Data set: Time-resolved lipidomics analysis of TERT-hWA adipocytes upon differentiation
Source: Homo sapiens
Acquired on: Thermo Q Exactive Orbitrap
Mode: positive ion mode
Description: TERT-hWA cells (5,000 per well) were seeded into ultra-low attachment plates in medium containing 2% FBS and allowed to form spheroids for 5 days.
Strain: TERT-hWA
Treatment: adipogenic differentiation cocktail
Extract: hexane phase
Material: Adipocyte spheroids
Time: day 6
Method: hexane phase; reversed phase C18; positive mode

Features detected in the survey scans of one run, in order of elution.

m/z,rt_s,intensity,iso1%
298.2744,132,3.9e4,-
332.3315,132,2.7e4,-
271.2271,132,2.1e4,-
354.8219,132,2.0e4,-
476.3074,132,1.8e4,-
528.7714,132,1.7e4,-
261.2217,132,1.7e4,-
634.4533,134,2.7e5,41
434.1703,134,1.7e5,34
368.2799,134,1.7e5,-
374.2693,134,1.4e5,-
261.2427,134,1.4e5,17
329.2112,134,1.3e5,-
389.1122,134,1.2e5,-
374.2901,134,8.3e4,-
278.2693,134,7.9e4,-
253.2163,134,6.5e4,-
411.0943,134,6.1e4,-
267.1597,134,5.3e4,-
338.2325,134,4.6e4,-
293.1745,134,4.1e4,-
406.1389,134,3.1e4,-
258.2795,134,2.9e4,-
368.8099,134,2.9e4,-
310.8512,134,2.8e4,-
297.0827,134,2.6e4,-
406.2447,134,2.3e4,-
408.3327,134,2.1e4,-
376.2338,134,1.7e4,-
394.3168,137,2.4e5,23
340.2486,137,1.2e5,-
422.3481,137,1.1e5,23
432.1966,137,7.7e4,-
376.2850,137,5.3e4,-
283.2255,137,4.1e4,-
323.1901,137,2.4e4,-
476.7693,137,2.3e4,-
378.3218,140,1.4e5,18
350.8224,140,4.9e4,-
325.2365,140,4.6e4,-
279.1956,140,4.2e4,-
460.7838,140,2.7e4,-
258.2430,140,2.4e4,-
355.2460,140,1.9e4,-
350.2905,142,7.1e4,-
420.2601,142,5.9e4,-
498.4007,142,2.7e4,-
283.1755,142,2.4e4,-
629.3700,142,2.0e4,-
260.1497,142,2.0e4,-
422.8093,142,2.0e4,-
530.4057,145,1.1e5,36
318.2641,145,8.1e4,-
628.4636,145,8.0e4,-
273.2062,145,7.1e4,-
507.3301,145,5.5e4,-
318.1663,145,2.8e4,-
328.2849,145,2.5e4,-
454.3747,145,2.3e4,-
429.3192,148,9.4e4,-
378.2853,148,9.2e4,-
323.2218,148,6.4e4,-
463.3431,148,3.7e4,-
407.3370,148,3.0e4,-
293.2477,148,2.7e4,-
352.8245,148,2.5e4,-
432.8380,148,1.9e4,-
363.3108,150,2.7e5,22
305.2688,150,1.1e5,-
584.4377,150,9.9e4,-
463.3033,150,6.4e4,-
278.8937,150,6.3e4,-
385.2928,150,4.5e4,-
336.8517,150,2.9e4,-
441.3203,150,2.7e4,-
406.3168,150,2.5e4,-
304.1758,150,2.2e4,-
542.7597,150,1.8e4,-
332.2798,153,2.7e5,14
287.2220,153,1.7e5,16
397.2951,153,1.5e5,20
309.2042,153,1.1e5,-
419.2772,153,9.1e4,-
480.3538,153,8.5e4,29
419.3167,153,4.3e4,-
273.2238,153,2.8e4,-
273.1389,153,2.3e4,-
360.2089,153,2.1e4,-
366.3219,153,1.9e4,-
368.2800,156,2.6e5,20
340.2486,156,2.4e5,20
308.2222,156,1.5e5,-
540.4117,156,1.5e5,-
341.2666,156,7.3e4,-
311.2215,156,6.9e4,-
776.5730,156,5.2e4,-
291.2318,156,4.2e4,-
362.8662,156,4.1e4,-
746.5630,156,2.8e4,-
271.1540,156,2.4e4,-
504.7847,156,2.1e4,-
375.2509,158,9.9e4,-
732.5478,158,8.7e4,-
289.2376,158,5.8e4,-
353.2677,158,5.2e4,-
265.1803,158,4.8e4,-
306.2642,158,4.8e4,-
294.8785,158,2.8e4,-
364.8505,158,1.8e4,-
354.3007,161,2.3e5,23
496.3852,161,2.0e5,26
688.5215,161,1.2e5,37
276.2619,161,4.0e4,-
560.4170,161,2.6e4,-
420.8252,161,2.5e4,-
335.2792,161,2.3e4,-
436.7977,161,2.1e4,-
326.2693,164,2.2e5,17
331.2246,164,2.0e5,24
284.3316,164,1.9e5,21
312.3628,164,1.9e5,22
288.9223,164,1.1e5,-
352.2484,164,5.0e4,-
285.2428,164,4.0e4,-
302.2694,164,2.7e4,-
251.1280,164,2.4e4,-
267.2321,164,2.1e4,-
452.3586,167,2.3e5,25
644.4955,167,1.9e5,32
516.3905,167,4.9e4,-
311.2949,167,3.4e4,-
566.8148,167,2.8e4,-
309.2838,167,2.2e4,-
307.2249,167,2.0e4,-
321.2061,167,2.0e4,-
600.4692,169,2.6e5,34
472.3643,169,5.4e4,-
482.3704,169,3.5e4,-
331.1909,172,1.1e5,-
428.3378,172,5.4e4,-
340.2847,172,3.0e4,-
309.2421,172,2.5e4,-
457.2782,172,2.0e4,-
268.1548,172,1.9e4,-
408.3326,175,2.6e5,-
436.3642,175,4.7e4,-
554.4273,175,4.5e4,-
380.1992,175,3.2e4,-
418.3535,175,2.7e4,-
276.1811,175,1.7e4,-
388.2706,177,2.1e5,-
343.2122,177,1.2e5,-
365.1941,177,9.2e4,-
412.3427,177,6.6e4,-
321.2424,177,6.5e4,-
384.3114,177,5.7e4,-
615.4882,177,5.4e4,-
378.3007,177,4.5e4,-
394.3175,177,4.5e4,-
287.2007,177,2.3e4,-
648.4692,180,8.4e4,-
398.2908,180,4.1e4,-
544.3855,183,6.3e4,-
394.2594,183,2.5e4,-
350.2541,183,2.3e4,-
430.3172,185,2.3e5,-
604.4431,185,1.7e5,-
402.2858,185,1.5e5,-
386.2907,185,8.9e4,-
392.3375,185,7.4e4,-
416.3016,185,3.6e4,-
407.2700,188,1.7e5,-
306.2431,188,1.3e5,-
323.2219,188,9.4e4,-
430.8413,188,5.4e4,-
530.3488,188,4.5e4,-
407.3361,188,3.4e4,-
400.1681,188,3.1e4,-
366.2642,188,2.9e4,-
488.7987,188,2.4e4,-
446.8266,188,2.2e4,-
466.3748,191,7.3e4,-
500.3595,191,7.0e4,-
432.7990,191,3.3e4,-
346.2957,191,2.7e4,-
375.8448,191,2.2e4,-
329.2455,193,2.4e5,20
480.1582,193,2.0e5,37
363.3109,193,1.6e5,-
463.1316,193,1.5e5,35
379.3617,193,3.4e4,-
371.1019,193,2.9e4,-
320.2800,196,1.4e5,-
289.2529,196,1.0e5,-
348.3112,196,9.6e4,-
336.2905,196,8.5e4,-
313.2141,196,7.5e4,-
530.3697,196,6.9e4,-
273.2214,196,6.0e4,-
485.1135,196,5.3e4,-
